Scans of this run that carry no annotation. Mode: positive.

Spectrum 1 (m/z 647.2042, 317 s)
high, over 30%:
89.0581 / 102.0659 / 124.0795 / 133.0841 / 146.0923 / 177.1103
mid, 10 to 30%:
73.0275 / 80.0540 / 87.0430 / 144.0749 / 155.0982 / 166.0882 / 168.1050 / 221.1358

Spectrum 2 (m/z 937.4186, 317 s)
high, over 30%:
89.0574 / 133.0839 / 177.1093
mid, 10 to 30%:
73.0277 / 87.0436 / 102.0658 / 113.0580 / 117.0883 / 124.0778 / 135.0919 / 146.0936 / 155.0659 / 166.0862 / 221.1347

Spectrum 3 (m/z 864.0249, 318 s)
high, over 30%:
89.0584 / 102.0667 / 124.0791 / 133.0840 / 168.1049 / 177.1104 / 221.1370
mid, 10 to 30%:
117.0871 / 146.0913 / 155.0967 / 188.1001 / 190.1179 / 265.1629 / 309.1889

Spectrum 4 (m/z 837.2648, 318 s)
high, over 30%:
89.0580 / 124.0783 / 133.0836 / 146.0912 / 177.1095
mid, 10 to 30%:
80.0528 / 102.0659 / 117.0900 / 155.0979 / 166.0892 / 168.1062 / 190.1185 / 199.1233 / 221.1363

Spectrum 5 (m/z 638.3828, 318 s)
high, over 30%:
89.0583 / 102.0662 / 124.0792 / 133.0840 / 146.0923 / 177.1105
mid, 10 to 30%:
73.0271 / 80.0526 / 87.0424 / 144.0748 / 155.0971 / 166.0871 / 168.1055 / 221.1366

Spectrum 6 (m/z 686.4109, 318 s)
high, over 30%:
89.0585 / 102.0661 / 124.0786 / 133.0841 / 146.0926 / 177.1107
mid, 10 to 30%:
73.0268 / 87.0419 / 117.0893 / 144.0753 / 155.0963 / 166.0880 / 168.1043 / 221.1361

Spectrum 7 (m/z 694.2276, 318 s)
high, over 30%:
89.0584 / 102.0662 / 124.0787 / 133.0843 / 146.0917 / 177.1101
mid, 10 to 30%:
87.0426 / 117.0887 / 144.0753 / 155.0966 / 168.1048 / 188.1010 / 210.1141 / 221.1364

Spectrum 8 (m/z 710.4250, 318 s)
high, over 30%:
89.0579 / 102.0660 / 124.0790 / 133.0842 / 146.0914 / 155.0968 / 177.1109
mid, 10 to 30%:
87.0426 / 144.0744 / 166.0889 / 168.1047 / 188.0998 / 199.1238 / 221.1353

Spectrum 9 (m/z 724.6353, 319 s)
high, over 30%:
89.0581 / 102.0660 / 124.0788 / 133.0843 / 146.0915 / 177.1099
mid, 10 to 30%:
73.0276 / 144.0753 / 155.0973 / 166.0880 / 168.1041 / 188.1021 / 221.1360 / 243.1507

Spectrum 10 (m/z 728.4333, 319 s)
high, over 30%:
89.0583 / 124.0786 / 133.0841 / 146.0918 / 177.1103
mid, 10 to 30%:
87.0425 / 102.0656 / 131.0676 / 144.0755 / 155.0958 / 166.0883 / 168.1058 / 199.1233 / 221.1369

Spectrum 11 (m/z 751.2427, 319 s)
high, over 30%:
89.0583 / 124.0792 / 133.0840 / 177.1100
mid, 10 to 30%:
87.0427 / 102.0653 / 117.0900 / 146.0911 / 155.0962 / 166.0884 / 168.1051 / 190.1186 / 199.1228 / 221.1367

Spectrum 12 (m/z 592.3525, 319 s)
high, over 30%:
89.0579 / 102.0654 / 124.0792 / 133.0836 / 146.0927 / 177.1106
mid, 10 to 30%:
80.0526 / 144.0741 / 166.0869 / 188.0996 / 210.1149 / 221.1359 / 254.1416
low, up to 10%:
87.0424

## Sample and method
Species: Homo sapiens
Acquired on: maXis
Clinical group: Crohn's disease
Material: feces
Data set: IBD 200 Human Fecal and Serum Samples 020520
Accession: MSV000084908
